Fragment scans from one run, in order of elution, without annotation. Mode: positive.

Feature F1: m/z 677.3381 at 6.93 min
107.0867 <85>
160.9659 <66>
174.9975 <44>
184.8932 <100>
191.0239 <49>
197.9709 <76>
206.1948 <69>
249.7369 <49>
250.8925 <56>
265.9501 <75>
270.9947 <46>
281.1093 <56>
312.7868 <54>
343.1219 <51>
346.7886 <58>
371.1514 <51>
388.8803 <34>
416.9234 <58>
441.1394 <53>
459.8172 <59>
463.9361 <32>
502.3098 <53>
521.8593 <54>
533.0574 <44>
562.4930 <68>
591.7848 <49>
613.4711 <34>
669.7005 <32>

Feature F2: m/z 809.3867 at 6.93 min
129.9868 <90>
172.9788 <86>
184.9500 <70>
226.9604 <62>
250.9398 <66>
252.8729 <58>
268.8367 <80>
270.9783 <72>
273.2271 <90>
318.8666 <78>
320.8670 <70>
346.7775 <56>
347.2150 <64>
363.0903 <72>
363.8833 <74>
373.1325 <78>
374.2982 <72>
379.9059 <62>
388.8763 <74>
402.2188 <88>
409.7375 <72>
417.8667 <100>
419.2184 <64>
508.4482 <60>
511.1893 <60>
527.3703 <58>
565.1251 <66>
805.7935 <84>

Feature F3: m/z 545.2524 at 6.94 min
193.0427 <55>
209.0498 <98>
209.1402 <20>
273.1909 <45>
274.0864 <78>
274.9536 <61>
292.0688 <96>
292.8992 <96>
302.0986 <100>
324.3272 <76>
326.8265 <55>
330.8361 <55>
352.2955 <88>
375.2152 <35>
385.1725 <100>
386.6934 <51>
387.9977 <26>
388.0683 <39>
461.1710 <57>
486.2444 <53>
543.3256 <92>
543.3905 <84>

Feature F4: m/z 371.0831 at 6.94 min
110.0645 <26>
112.0633 <24>
147.1171 <100>
173.1306 <25>
182.8180 <13>
199.0448 <21>
225.8614 <19>
268.2692 <32>
283.2529 <36>
285.8878 <16>
303.2377 <26>
316.7538 <4>
322.1088 <26>
324.3308 <38>
336.8834 <30>
368.4322 <44>
369.4357 <43>

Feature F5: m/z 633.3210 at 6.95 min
158.9674 <75>
215.0558 <69>
225.1441 <54>
226.9544 <52>
255.9394 <71>
271.1127 <71>
283.2456 <96>
301.1412 <88>
311.2892 <69>
313.2693 <58>
320.8421 <63>
322.9345 <54>
364.8711 <69>
420.7970 <81>
436.9984 <65>
437.2226 <54>
437.2647 <56>
439.2604 <85>
439.7068 <71>
447.2045 <67>
462.3813 <56>
463.5461 <65>
467.8323 <100>
493.8044 <71>
614.7781 <71>
631.1751 <60>
631.3951 <79>
631.4502 <67>

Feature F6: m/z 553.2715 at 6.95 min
133.9672 <34>
135.0058 <37>
158.9598 <29>
164.9290 <29>
199.1319 <8>
205.0818 <37>
229.9203 <25>
265.9696 <35>
311.8794 <29>
313.1757 <100>
313.2763 <18>
315.1814 <27>
328.9709 <41>
348.9862 <35>
503.3318 <31>
550.6285 <33>
551.3619 <34>
551.6193 <24>

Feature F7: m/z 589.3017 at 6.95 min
166.0606 <45>
178.0994 <65>
218.9727 <82>
275.0857 <53>
295.0046 <9>
301.2241 <69>
311.3138 <84>
320.8742 <58>
329.0322 <55>
338.1046 <82>
350.8066 <85>
365.1258 <80>
369.7916 <9>
373.2248 <25>
385.1765 <56>
386.1731 <60>
391.1757 <31>
393.2134 <22>
422.3743 <44>
435.2569 <69>
472.0561 <62>
488.4588 <58>
505.0255 <49>
510.7215 <58>
525.2838 <45>
567.2420 <44>
581.0041 <40>
587.3873 <100>

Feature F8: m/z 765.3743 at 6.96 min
105.0636 <78>
135.0012 <63>
171.0082 <69>
226.9580 <84>
227.8698 <67>
233.2700 <98>
256.9592 <51>
270.8604 <61>
279.0909 <75>
331.0859 <71>
371.1692 <65>
373.1133 <39>
377.8799 <73>
379.9875 <73>
385.1725 <53>
386.7600 <88>
435.2611 <96>
484.7842 <78>
523.2014 <63>
573.7067 <75>
628.7325 <57>
628.8024 <65>
635.3871 <59>
660.4417 <41>
706.6611 <61>
759.7225 <75>
763.1934 <59>
763.5013 <100>

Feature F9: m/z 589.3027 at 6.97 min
155.0769 <73>
184.8796 <79>
189.0896 <88>
263.8705 <57>
281.9274 <96>
284.8153 <68>
296.8944 <79>
303.0229 <75>
304.1290 <68>
312.2907 <71>
321.0559 <63>
334.2038 <59>
381.3464 <59>
384.1030 <82>
385.2623 <61>
393.2133 <82>
394.2202 <79>
401.0900 <73>
419.1532 <73>
421.2256 <55>
450.1468 <75>
503.5862 <100>
509.2831 <70>
519.2119 <55>
554.4083 <64>
571.9869 <68>
572.0917 <64>
586.4036 <75>

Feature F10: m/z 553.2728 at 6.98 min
117.9600 <38>
188.1357 <41>
193.0731 <40>
199.1655 <41>
206.8727 <28>
224.8933 <44>
228.1252 <29>
245.9239 <25>
264.1194 <41>
298.2333 <38>
299.3548 <34>
308.1125 <46>
312.1641 <35>
313.1860 <100>
314.1786 <47>
315.1707 <21>
319.1047 <23>
320.1544 <35>
320.9133 <35>
356.9614 <22>
365.1447 <40>
379.2390 <44>
433.8832 <53>
518.3371 <35>
550.6270 <65>
551.2870 <37>
551.3403 <35>
551.6379 <39>

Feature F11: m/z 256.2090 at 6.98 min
102.0882 <83>
116.9764 <100>
230.1376 <12>

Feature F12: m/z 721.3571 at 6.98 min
300.8683 <61>
310.7486 <100>
318.8772 <63>
357.1457 <70>
362.9120 <58>
363.1244 <61>
365.1447 <84>
373.1631 <53>
381.3153 <75>
385.1646 <61>
385.2701 <67>
429.2654 <51>
453.1625 <67>
463.3061 <63>
523.1921 <72>
528.2664 <70>
548.4916 <51>
551.8386 <56>
572.6964 <61>
575.3762 <72>
580.7928 <67>
618.9844 <63>
621.7951 <51>
625.8015 <56>
685.4332 <54>
719.3992 <74>
719.5042 <63>
719.6501 <56>

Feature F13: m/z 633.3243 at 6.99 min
158.9673 <62>
189.1088 <69>
265.9662 <65>
310.3067 <75>
329.8268 <49>
332.2166 <55>
332.3037 <89>
362.2223 <62>
365.2816 <49>
367.1479 <75>
372.1566 <53>
419.2510 <47>
437.2396 <80>
469.3185 <100>
469.3486 <45>
491.3263 <71>
504.8464 <56>
521.3137 <44>
527.7131 <42>
539.4265 <76>
565.1439 <47>
577.3877 <76>
588.3763 <40>
590.3186 <53>
596.1354 <47>
599.3726 <78>
599.8780 <53>
631.4500 <67>

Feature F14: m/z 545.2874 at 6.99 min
165.0184 <98>
165.1051 <100>
175.8489 <62>
184.8823 <37>
193.0510 <43>
209.9843 <60>
242.8496 <52>
258.0098 <74>
266.1610 <71>
268.2822 <69>
275.1813 <65>
282.9375 <49>
287.1341 <63>
295.9179 <68>
320.7208 <49>
331.0315 <52>
353.9597 <40>
362.2185 <48>
383.9743 <51>
398.3763 <65>
410.1968 <65>
415.8836 <66>
446.2915 <54>
469.3098 <46>
482.3158 <45>
520.3730 <58>
539.7038 <58>
543.3808 <68>

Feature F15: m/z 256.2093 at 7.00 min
102.0903 <82>
107.0887 <75>
158.1549 <100>
168.9765 <92>
170.9809 <10>
180.1797 <67>
185.0218 <10>
186.1836 <25>
197.1010 <55>
197.8281 <27>
202.9527 <57>
221.0598 <49>
232.2483 <10>
238.3032 <43>

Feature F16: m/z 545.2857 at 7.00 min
121.0669 <67>
136.8249 <33>
166.9800 <100>
184.8824 <60>
194.0533 <60>
203.8979 <49>
209.0438 <54>
259.0339 <42>
261.1169 <42>
263.1824 <86>
266.1092 <60>
266.1319 <21>
289.2255 <82>
292.2627 <37>
317.2340 <30>
319.1439 <79>
342.7128 <44>
349.1721 <77>
357.1496 <51>
363.1662 <49>
371.1553 <53>
407.3159 <42>
453.9425 <72>
455.3089 <51>
499.0723 <67>
514.3124 <95>
537.3439 <18>
542.3194 <81>

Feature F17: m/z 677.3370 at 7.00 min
133.0956 <91>
202.8563 <62>
210.9169 <68>
241.0917 <46>
255.9330 <46>
265.9631 <100>
269.8689 <69>
284.0467 <48>
286.8240 <55>
320.7102 <83>
327.9213 <46>
334.9793 <51>
345.1636 <52>
380.3910 <55>
398.8413 <48>
405.0778 <49>
423.1231 <55>
446.7201 <52>
465.0942 <60>
567.6686 <55>
574.3456 <65>
638.5867 <57>
642.3592 <48>
660.0172 <48>
662.4122 <51>
664.8937 <54>
675.1400 <58>
675.4606 <51>

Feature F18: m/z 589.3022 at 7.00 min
107.9637 <91>
121.0997 <78>
125.0250 <67>
143.0873 <80>
173.0940 <64>
211.0355 <93>
229.0490 <73>
265.8755 <67>
266.9767 <89>
267.0905 <100>
306.1524 <93>
310.1176 <100>
332.2203 <96>
337.1026 <71>
359.1684 <91>
371.1630 <69>
375.8477 <78>
440.3205 <73>
440.8093 <87>
452.0703 <98>
455.3089 <69>
458.8106 <69>
464.1462 <62>
466.1636 <76>
571.2401 <60>
582.0167 <58>
583.1023 <84>
587.5417 <67>

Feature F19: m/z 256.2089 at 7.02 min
95.0901 <84>
118.9676 <82>
126.9596 <96>
158.9791 <72>
164.9648 <54>
166.9878 <34>
167.8170 <100>
169.9637 <26>
187.8834 <10>
195.0639 <84>

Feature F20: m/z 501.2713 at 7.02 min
108.1334 <54>
116.8753 <17>
171.0629 <63>
173.0810 <60>
184.8824 <71>
220.9060 <94>
225.0994 <83>
233.0878 <48>
269.2579 <85>
318.6571 <10>
338.6941 <52>
341.2003 <77>
345.0934 <67>
376.1373 <46>
382.7431 <56>
408.1922 <73>
420.4134 <65>
433.4486 <100>
495.2872 <27>
495.8410 <38>

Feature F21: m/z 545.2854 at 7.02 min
134.9897 <72>
176.0655 <88>
193.0539 <86>
200.8629 <78>
209.0482 <82>
225.8824 <54>
341.1231 <20>
344.1882 <52>
345.2524 <64>
349.1797 <64>
350.1808 <52>
447.3393 <94>
457.3157 <58>
498.3658 <72>
511.8242 <100>
512.3376 <100>
513.3336 <44>
536.4541 <50>
537.1273 <60>
542.1342 <58>
543.3814 <42>

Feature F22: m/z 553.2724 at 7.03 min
117.9568 <27>
195.0416 <27>
199.0954 <23>
215.8797 <19>
226.9425 <20>
228.2005 <25>
255.0583 <37>
262.8661 <25>
270.2516 <27>
298.3400 <25>
311.1208 <31>
313.1786 <100>
314.1824 <35>
314.3553 <22>
320.9099 <30>
342.6687 <28>
344.8051 <32>
384.0837 <26>
437.2232 <28>
519.3301 <27>
550.6337 <56>
551.6332 <29>

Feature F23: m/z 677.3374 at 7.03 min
99.0547 <95>
125.9347 <52>
133.9903 <55>
171.1410 <72>
175.9546 <87>
177.1260 <69>
189.0186 <73>
202.8563 <50>
226.9545 <62>
251.0408 <42>
264.8381 <62>
283.2658 <69>
314.8706 <48>
343.2216 <48>
350.2739 <61>
361.1892 <59>
366.8888 <53>
371.8459 <56>
401.1898 <80>
402.9857 <62>
409.2745 <61>
439.2147 <48>
457.5072 <45>
526.6943 <42>
607.8010 <44>
607.9384 <44>
621.1207 <100>
632.4360 <45>

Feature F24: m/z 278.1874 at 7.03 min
148.9138 <53>
149.0158 <64>
152.0632 <55>
152.8557 <8>
194.0007 <100>
196.0017 <45>
212.0052 <61>
222.1145 <59>
247.1178 <77>
261.1169 <73>

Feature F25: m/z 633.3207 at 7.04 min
129.9866 <100>
142.9407 <93>
146.9796 <91>
184.8878 <74>
254.9564 <43>
269.8459 <91>
271.1650 <51>
292.8038 <51>
301.1377 <75>
304.1360 <79>
338.3534 <81>
341.0605 <45>
357.1419 <57>
364.1073 <72>
385.1842 <59>
394.3032 <47>
408.7309 <79>
413.1445 <57>
430.0863 <34>
451.2792 <57>
497.6061 <70>
520.5960 <25>
547.9650 <36>
569.3293 <40>
625.9957 <51>
630.1004 <55>
630.7001 <21>
631.4950 <57>

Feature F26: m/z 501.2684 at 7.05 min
120.9883 <90>
128.8977 <73>
147.1026 <24>
156.9512 <90>
158.9698 <96>
169.0515 <94>
184.8796 <94>
185.8931 <78>
271.0504 <88>
301.2095 <69>
305.1651 <100>
317.2162 <76>
318.7564 <76>
329.2740 <80>
345.3588 <57>
348.3618 <67>
388.2015 <69>
428.8902 <37>
463.1990 <51>
471.2866 <43>
495.3888 <37>
497.0602 <29>
499.3390 <53>

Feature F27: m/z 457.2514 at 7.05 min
122.0455 <68>
129.0287 <53>
186.8903 <44>
225.0515 <58>
247.1833 <50>
371.1820 <86>
436.9567 <64>
438.9100 <100>
441.3191 <42>
446.2369 <45>

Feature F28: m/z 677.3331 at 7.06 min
107.9699 <62>
120.9858 <100>
137.1346 <87>
175.9466 <88>
200.8571 <85>
242.7694 <73>
259.9475 <79>
277.0929 <56>
301.1688 <46>
323.1741 <62>
335.2816 <94>
351.2242 <94>
372.1566 <44>
400.7393 <75>
420.8581 <85>
464.7422 <60>
473.1116 <50>
525.1742 <69>
540.6705 <58>
570.3752 <67>
575.1041 <77>
591.3587 <69>
597.9152 <50>
606.4912 <50>
630.8950 <52>
650.3331 <52>
657.4477 <56>
675.3208 <88>

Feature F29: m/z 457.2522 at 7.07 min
106.0676 <75>
161.0290 <73>
165.9222 <67>
184.8851 <88>
212.2718 <35>
226.9484 <57>
242.0878 <63>
255.1726 <73>
271.1324 <65>
271.8013 <100>
298.2643 <24>
301.2241 <94>
360.7127 <31>
372.1682 <55>
377.3114 <22>
385.7489 <10>
388.8764 <65>
398.9446 <39>
411.2940 <86>
417.1998 <84>
420.3888 <86>
422.7834 <75>
428.4618 <57>

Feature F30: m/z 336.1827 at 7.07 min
95.0512 <8>
97.1014 <6>
109.0625 <7>
109.1044 <7>
121.0822 <5>
121.0975 <9>
122.8868 <8>
123.1120 <7>
126.8609 <9>
127.0381 <8>
129.9868 <5>
136.1181 <6>
150.0910 <12>
152.1060 <7>
156.9438 <6>
178.1153 <7>
180.0622 <5>
182.1137 <8>
189.9006 <6>
194.0801 <28>
195.0896 <31>
205.1844 <8>
206.1091 <8>
220.9858 <5>
224.1269 <100>
225.1261 <12>
246.9331 <4>
334.1712 <6>

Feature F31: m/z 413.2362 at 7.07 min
108.0879 <68>
119.0932 <68>
161.0240 <68>
184.8905 <56>
197.1597 <51>
201.9276 <58>
217.0919 <46>
236.9625 <72>
269.1991 <82>
282.1748 <60>
297.2650 <100>
298.2884 <53>
335.1105 <61>
384.0680 <79>
392.2155 <58>
396.4204 <56>
411.3102 <63>
411.6977 <70>

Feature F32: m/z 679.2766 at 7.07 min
107.9658 <33>
137.0065 <26>
158.9573 <25>
222.9011 <38>
252.8761 <26>
321.1915 <28>
327.0137 <27>
340.8143 <22>
343.2620 <34>
348.7743 <32>
349.3023 <26>
353.2562 <26>
355.1477 <25>
369.9600 <35>
371.1668 <33>
432.8728 <35>
461.7653 <29>
476.8679 <30>
512.2338 <27>
515.8165 <30>
547.2107 <29>
609.3178 <32>
642.9495 <27>
643.8784 <30>
676.4437 <26>
676.8475 <28>
677.4752 <100>
677.6193 <35>

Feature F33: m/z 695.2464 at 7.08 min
161.0189 <56>
221.2669 <42>
223.1448 <71>
254.8898 <78>
311.2935 <91>
312.2984 <57>
336.8396 <52>
350.8961 <45>
360.3235 <52>
366.2371 <47>
371.1476 <51>
375.9017 <49>
425.2340 <56>
427.7453 <44>
473.8306 <53>
491.2559 <58>
547.4062 <42>
553.3967 <44>
563.4044 <42>
577.5122 <43>
608.4044 <55>
634.3591 <43>
668.5319 <43>
691.4731 <100>
692.3755 <58>
692.4579 <53>
693.3604 <47>
693.4738 <73>

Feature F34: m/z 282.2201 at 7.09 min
97.0643 <38>
97.1015 <41>
100.0782 <59>
102.0802 <43>
105.0697 <34>
107.0872 <72>
109.1020 <100>
111.0805 <76>
114.0928 <75>
114.1311 <42>
122.8515 <36>
125.0952 <38>
128.1058 <36>
135.1145 <31>
149.1299 <36>
152.0827 <35>
152.1441 <43>
154.0600 <36>
156.1693 <36>
163.1421 <34>
173.8384 <37>
177.1654 <40>
184.1983 <46>
195.1972 <37>
195.8595 <34>
224.2461 <38>
237.1065 <40>
266.1286 <32>

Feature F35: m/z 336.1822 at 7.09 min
109.1020 <21>
111.9074 <23>
116.9613 <22>
120.0834 <27>
125.0918 <27>
136.1157 <42>
138.0989 <19>
141.0567 <29>
149.1275 <11>
150.0939 <18>
152.1048 <21>
164.9341 <23>
177.1524 <18>
194.0765 <64>
195.0874 <19>
207.1189 <20>
222.8298 <17>
224.1281 <100>
225.1279 <18>
226.1276 <19>
237.7320 <18>
286.1469 <18>

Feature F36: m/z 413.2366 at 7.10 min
107.0475 <100>
145.1036 <89>
163.1498 <53>
167.1369 <73>
174.9975 <98>
182.9149 <62>
183.1303 <47>
185.0447 <98>
188.8160 <38>
189.2292 <49>
213.7880 <16>
245.2222 <93>
303.1372 <78>
327.1468 <56>
371.1541 <56>
387.2062 <25>
411.3222 <65>

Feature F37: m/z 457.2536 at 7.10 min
107.9720 <65>
138.9116 <86>
166.0888 <100>
184.8823 <61>
214.1578 <20>
235.1309 <74>
269.1337 <51>
270.7785 <31>
279.9160 <18>
287.7212 <10>
326.2619 <80>
331.2343 <57>
353.1364 <71>
370.3045 <92>
373.2978 <63>
421.2542 <61>
439.3395 <86>

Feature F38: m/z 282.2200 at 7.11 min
95.0863 <18>
97.0583 <20>
97.0995 <20>
97.1132 <21>
107.0859 <100>
108.0878 <22>
111.0786 <41>
112.0850 <24>
114.1290 <28>
121.1040 <20>
123.1186 <22>
125.0953 <24>
125.9994 <23>
128.1058 <22>
129.1147 <23>
133.0997 <20>
135.1171 <21>
139.1181 <27>
142.1200 <25>
149.1319 <17>
153.1276 <31>
156.1718 <22>
164.1478 <24>
191.1670 <21>
192.8768 <32>
240.2654 <34>
246.1206 <21>
265.2417 <20>

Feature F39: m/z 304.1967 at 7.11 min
158.1003 <35>
212.2353 <100>
213.2369 <41>
288.1637 <26>
289.1409 <10>
304.1950 <30>

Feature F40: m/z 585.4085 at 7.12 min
111.1172 <7>
128.9519 <7>
133.0841 <7>
134.9989 <5>
157.0211 <9>
179.0728 <8>
204.9821 <5>
226.9574 <7>
241.1906 <6>
258.0003 <8>
301.1406 <8>
302.1470 <8>
304.1200 <7>
304.2228 <7>
304.2617 <100>
305.1329 <11>
305.1573 <8>
305.2642 <19>
306.2701 <6>
307.8471 <5>
315.1566 <7>
331.1402 <9>
372.8557 <7>
435.6971 <5>
437.9724 <7>
582.3480 <5>
582.3864 <9>
583.8474 <8>

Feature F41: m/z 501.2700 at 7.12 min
125.0584 <78>
158.0077 <72>
165.0951 <80>
184.0795 <83>
200.9756 <57>
204.0571 <96>
220.0371 <68>
254.1817 <61>
282.9308 <85>
291.1240 <70>
349.2018 <76>
352.3963 <100>
377.8644 <65>
385.2428 <74>
389.1511 <61>
391.0576 <87>
397.2609 <56>
415.2021 <76>
438.1307 <56>
452.3792 <61>
457.4304 <54>
463.1562 <65>
463.5418 <68>
467.3072 <78>
487.1093 <93>
492.3460 <94>
497.7793 <56>
499.3568 <59>

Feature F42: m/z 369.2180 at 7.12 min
139.9833 <74>
184.0471 <75>
202.9555 <68>
230.9868 <49>
324.3272 <70>
334.3221 <9>
352.1050 <100>
354.1956 <70>
367.1937 <79>

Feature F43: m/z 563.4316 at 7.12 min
135.1191 <32>
139.1111 <26>
207.2106 <85>
219.0934 <74>
219.1435 <36>
226.9503 <92>
242.8439 <85>
244.8515 <100>
247.2509 <87>
248.2546 <47>
265.2495 <72>
269.0815 <72>
281.2996 <81>
282.2719 <87>
289.1612 <85>
292.9571 <60>
296.1645 <72>
311.2014 <62>
323.9044 <60>
325.1054 <64>
339.2582 <70>
400.3490 <47>
497.7971 <100>
499.0989 <72>
515.8707 <19>
561.4083 <92>

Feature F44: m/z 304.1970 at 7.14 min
177.1658 <39>
212.2368 <100>
212.7825 <13>
257.1700 <63>
263.1631 <55>

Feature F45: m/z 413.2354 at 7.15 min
98.1279 <69>
165.1234 <75>
206.7927 <100>
248.9828 <8>
249.0582 <51>
249.9698 <41>
277.0334 <75>
368.3198 <78>
371.1785 <61>
380.3097 <64>
383.1911 <69>
396.4246 <36>
397.1660 <25>
411.2458 <78>

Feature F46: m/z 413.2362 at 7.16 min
130.0004 <46>
131.0008 <77>
137.0112 <100>
172.0587 <69>
209.1345 <84>
237.0422 <59>
302.7735 <61>
303.2378 <21>
334.6880 <87>
338.8808 <39>
348.3767 <69>
362.0936 <44>
371.1745 <87>
373.1517 <66>
376.3109 <54>
394.1532 <36>
409.9914 <34>
411.1810 <92>

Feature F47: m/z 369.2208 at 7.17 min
137.1580 <100>
184.8878 <54>
240.1686 <77>
241.1721 <26>
271.1127 <84>
282.2785 <51>
324.3308 <43>
352.1682 <38>
366.3285 <25>

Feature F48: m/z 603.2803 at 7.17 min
158.9573 <71>
162.0307 <82>
180.9821 <64>
184.8878 <47>
196.9725 <49>
245.1319 <46>
250.1774 <43>
263.0887 <25>
301.1447 <50>
302.8532 <57>
321.1345 <36>
325.2669 <39>
327.2189 <34>
333.9493 <47>
372.1797 <42>
421.2380 <32>
439.0602 <37>
484.2892 <59>
515.3420 <33>
517.8163 <41>
535.3620 <50>
544.3466 <46>
558.4222 <45>
559.3632 <64>
576.8810 <51>
601.3560 <50>
601.4005 <61>
601.4694 <100>

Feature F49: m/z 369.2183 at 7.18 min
142.9325 <43>
159.0802 <56>
165.1104 <67>
213.2064 <52>
214.1024 <33>
227.1394 <61>
268.2593 <52>
269.7642 <57>
277.1624 <66>
283.2690 <46>
295.3293 <100>
324.3235 <61>
340.1789 <92>
346.1106 <8>

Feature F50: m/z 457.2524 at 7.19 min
117.9600 <71>
151.0561 <47>
182.8879 <61>
198.8847 <71>
207.9159 <10>
211.1134 <92>
376.0057 <61>
402.6978 <65>
418.1519 <100>
422.2923 <84>
428.1115 <71>
440.6503 <82>

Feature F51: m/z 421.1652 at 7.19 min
109.0646 <28>
121.0274 <27>
122.0960 <36>
125.9457 <16>
135.0358 <41>
153.0526 <100>
155.0772 <30>
157.0659 <26>
179.0301 <31>
203.8609 <27>
236.1696 <20>
249.1082 <23>
309.1263 <52>
321.1415 <31>
361.2305 <23>
419.2713 <22>

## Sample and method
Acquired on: maXis
Material: 5-(3-Furan-2-yl-acryloyl)-2,2-dimethyl-4,6-dioxo-cyclohexanecarboxylic acid methyl ester
Method: Bruker maXis qTOF, C18, positive ESI, data-dependent MS/MS
Extract: methanol
Run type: standard
Data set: Pretwick Phytochemical Library (NIH)
Accession: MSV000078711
